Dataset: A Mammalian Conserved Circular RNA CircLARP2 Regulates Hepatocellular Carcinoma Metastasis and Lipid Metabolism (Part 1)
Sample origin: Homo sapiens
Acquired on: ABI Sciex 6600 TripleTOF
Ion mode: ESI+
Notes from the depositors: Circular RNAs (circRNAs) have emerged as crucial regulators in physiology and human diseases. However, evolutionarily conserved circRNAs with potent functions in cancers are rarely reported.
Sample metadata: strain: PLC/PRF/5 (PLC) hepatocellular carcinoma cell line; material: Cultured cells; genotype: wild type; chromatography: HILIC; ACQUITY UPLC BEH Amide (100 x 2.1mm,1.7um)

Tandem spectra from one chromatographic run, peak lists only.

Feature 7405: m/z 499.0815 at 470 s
(70.0600;6)
(76.0349;6)
(86.0974;6)
(100.0526;6)
(127.0904;6)
(152.0538;13)
(168.0614;6)
(180.9985;6)
(184.0684;6)
(186.0719;6)
(186.0814;6)
(198.0234;100)
(204.0824;6)
(283.0964;6)
(284.0476;6)
(387.0079;6)

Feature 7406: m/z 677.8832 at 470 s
(70.0600;33)
(155.0838;67)
(242.1594;33)
(276.1528;33)
(316.0972;100)
(316.1122;33)
(316.1521;67)
(316.1821;33)
(387.1600;67)
(577.8277;33)
(577.8682;67)
(578.3278;33)
(660.0388;33)

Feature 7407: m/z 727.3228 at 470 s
(70.0611;1)
(84.0470;1)
(148.0586;3)
(169.0868;1)
(204.0965;1)
(226.1232;3)
(245.0853;1)
(297.1573;1)
(302.1244;4)
(302.1537;3)
(337.1556;1)
(355.1572;1)
(408.1920;3)
(426.1957;15)
(426.2131;17)
(431.1680;1)
(709.3316;3)
(727.3149;100)

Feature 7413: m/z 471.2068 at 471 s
(70.0646;80)
(72.0785;60)
(84.0405;20)
(97.0257;20)
(112.0471;20)
(112.0560;20)
(114.0477;20)
(116.0644;20)
(136.0543;20)
(198.0293;20)
(199.1045;20)
(227.0962;100)
(227.1195;40)
(245.1138;20)
(259.0388;40)
(356.1349;80)
(374.1649;40)
(471.2027;40)

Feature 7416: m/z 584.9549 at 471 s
(97.0257;2)
(176.9941;100)
(256.9600;5)
(274.9655;5)
(274.9841;4)
(292.9789;41)
(355.0750;4)
(370.9778;4)
(371.0076;5)
(468.9482;4)

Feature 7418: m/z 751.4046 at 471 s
(72.0797;67)
(296.9514;33)
(428.0310;67)
(428.0543;67)
(446.2339;33)
(450.0087;100)
(450.0326;100)
(450.0415;33)
(484.1291;33)
(676.8596;33)
(745.7265;67)
(748.1806;33)

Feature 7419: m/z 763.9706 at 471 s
(336.9491;40)
(416.8711;20)
(416.9199;40)
(449.9908;20)
(471.9839;100)
(472.0419;60)
(610.9081;20)
(647.9856;20)
(741.3928;20)
(763.9800;60)

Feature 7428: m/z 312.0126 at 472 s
(70.0622;7)
(97.0187;7)
(97.0270;15)
(98.9899;7)
(99.0318;7)
(100.0539;15)
(124.9827;7)
(158.9822;7)
(176.9939;100)
(177.9918;7)
(178.9981;94)
(276.0825;7)

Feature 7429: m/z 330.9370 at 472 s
(56.0467;13)
(76.0385;13)
(84.0405;52)
(86.0048;13)
(98.9787;13)
(112.0143;26)
(112.0232;39)
(113.0204;13)
(114.0251;13)
(114.0386;65)
(114.0506;26)
(116.0053;13)
(125.0754;26)
(129.1038;26)
(130.0267;65)
(153.0655;26)
(169.0574;100)
(215.0520;26)

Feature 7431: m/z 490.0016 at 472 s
(70.0634;10)
(76.0385;6)
(84.0817;3)
(130.0459;3)
(177.0407;3)
(180.9946;6)
(198.0271;100)
(201.0901;3)
(226.1188;6)
(231.0541;3)
(258.1053;3)
(265.0483;3)
(292.1087;3)
(315.1557;3)
(355.0482;3)
(355.0827;6)
(361.0682;3)
(375.1846;3)

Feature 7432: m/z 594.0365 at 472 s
(70.0646;8)
(126.0564;16)
(138.0480;8)
(150.0502;8)
(150.0606;8)
(168.0594;16)
(168.0740;16)
(204.0862;16)
(204.0963;8)
(206.0159;8)
(248.0329;16)
(266.0238;8)
(284.0568;100)
(302.0532;8)
(469.2735;8)

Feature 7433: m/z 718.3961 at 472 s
(86.0986;54)
(129.1022;18)
(136.0771;18)
(185.1202;18)
(401.1669;18)
(515.2414;18)
(527.2625;18)
(645.2015;18)
(648.6542;18)
(716.3881;18)
(718.3942;100)

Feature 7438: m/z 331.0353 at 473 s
(73.0072;15)
(76.0336;15)
(80.0479;15)
(81.0582;15)
(84.0444;46)
(87.0256;15)
(112.0218;62)
(114.0371;77)
(116.0114;31)
(116.0189;15)
(123.0579;31)
(125.0628;15)
(130.0331;62)
(140.0098;15)
(143.0237;15)
(169.0684;100)
(187.0563;31)
(215.0438;31)

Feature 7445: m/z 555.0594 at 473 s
(70.0611;14)
(74.0652;7)
(134.0423;14)
(181.0589;7)
(189.1300;7)
(227.0686;14)
(245.0719;100)
(263.0982;35)
(263.1484;7)
(310.1441;7)
(440.1721;7)
(441.2281;14)
(506.0867;7)

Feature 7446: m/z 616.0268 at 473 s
(70.0669;13)
(72.0797;4)
(112.0485;100)
(120.0770;4)
(126.0469;4)
(212.0396;4)
(226.0639;4)
(306.0300;4)
(314.9462;21)
(314.9612;35)
(324.0663;72)
(359.1510;4)
(374.1511;4)
(544.2700;4)
(555.1423;4)
(585.2723;4)

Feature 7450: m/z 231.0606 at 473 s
(70.0611;100)
(84.0753;100)
(114.0476;100)
(115.0357;100)

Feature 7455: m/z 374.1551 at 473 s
(70.0693;100)
(84.0431;25)
(84.0740;50)
(136.0591;25)
(162.0658;25)
(181.0854;25)
(195.0799;25)
(199.1024;100)
(199.1262;25)
(209.0932;25)
(227.1004;50)
(241.0714;25)
(241.0867;25)
(245.1269;25)
(259.0906;75)
(277.1039;25)

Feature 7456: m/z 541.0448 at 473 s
(70.0634;11)
(88.0379;11)
(134.0358;16)
(134.0505;5)
(155.0731;5)
(185.0419;5)
(185.0591;5)
(189.0450;11)
(203.0457;5)
(213.0414;16)
(214.0332;11)
(231.0349;5)
(231.0627;30)
(248.3008;5)
(249.0720;100)
(254.1496;5)
(381.0814;5)
(411.2465;5)

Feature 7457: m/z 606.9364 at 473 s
(238.0656;3)
(249.0720;3)
(266.9437;3)
(313.9918;5)
(314.9562;100)
(315.0510;3)
(347.0053;3)
(523.2563;3)
(562.2869;3)

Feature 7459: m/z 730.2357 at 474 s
(84.0431;1)
(712.2345;1)
(727.9170;1)
(727.9511;2)
(728.0156;2)
(730.2277;100)

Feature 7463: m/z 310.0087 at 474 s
(97.0284;5)
(98.9815;2)
(158.9840;3)
(176.9921;100)

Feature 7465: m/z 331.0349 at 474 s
(70.0681;11)
(74.0193;11)
(76.0238;11)
(76.0410;22)
(81.0506;11)
(84.0482;45)
(98.9843;11)
(102.0371;11)
(112.0218;34)
(112.0456;22)
(114.0296;11)
(116.0144;11)
(130.0315;90)
(140.0081;11)
(169.0592;100)
(187.0583;22)
(215.0459;22)
(215.0624;22)

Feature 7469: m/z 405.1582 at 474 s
(69.0333;3)
(84.0482;3)
(97.0298;100)
(101.0671;3)
(113.0384;4)
(130.0476;3)
(176.9940;4)
(227.0665;3)
(241.0758;3)
(258.1054;3)
(259.0974;3)

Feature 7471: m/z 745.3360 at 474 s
(70.0622;25)
(86.0947;25)
(240.1385;25)
(311.1522;25)
(380.1987;50)
(398.2060;75)
(419.1722;25)
(419.1895;25)
(441.2400;25)
(451.2166;25)
(469.2401;75)
(580.2687;25)
(587.2491;75)
(587.2695;100)
(587.3002;25)
(598.2482;50)
(598.2791;100)
(708.0218;25)

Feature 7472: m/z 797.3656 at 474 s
(86.0960;7)
(213.1050;7)
(413.1951;21)
(413.2266;21)
(732.7057;7)
(745.3732;7)
(745.7261;7)
(760.7011;7)
(797.3706;100)

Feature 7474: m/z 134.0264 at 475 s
(74.0241;100)

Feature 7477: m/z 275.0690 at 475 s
(45.0493;33)
(56.0509;33)
(69.0310;33)
(70.0646;33)
(84.0443;67)
(85.0496;33)
(86.0047;33)
(97.0283;33)
(98.9828;33)
(98.9898;67)
(99.0136;33)
(99.0262;33)
(99.0975;33)
(112.0410;67)
(126.0374;67)
(142.0372;100)
(172.0430;67)
(177.0013;67)

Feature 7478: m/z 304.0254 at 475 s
(60.0546;31)
(70.0646;100)
(72.0856;21)
(84.0417;21)
(84.0752;21)
(112.0812;31)
(114.0956;21)
(116.0749;31)
(124.0168;42)
(130.0939;21)
(130.1052;31)
(132.0115;21)
(158.0869;63)
(175.1182;58)
(181.0985;21)
(183.1066;42)
(184.0643;21)
(184.0720;21)

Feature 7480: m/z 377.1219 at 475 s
(70.0622;100)
(84.0417;100)
(96.0522;100)
(129.0989;100)
(148.0772;100)
(165.1013;100)
(213.0474;100)
(216.1207;100)
(244.0894;100)

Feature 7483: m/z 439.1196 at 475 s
(70.0634;33)
(84.0533;67)
(84.0572;33)
(96.0494;33)
(114.0625;33)
(126.0579;33)
(128.0648;33)
(128.0743;33)
(147.1143;33)
(211.1136;33)
(227.1108;33)
(239.1204;100)
(260.0368;33)
(284.0615;33)
(284.0733;33)
(338.0640;33)
(421.0816;33)
(430.2283;33)
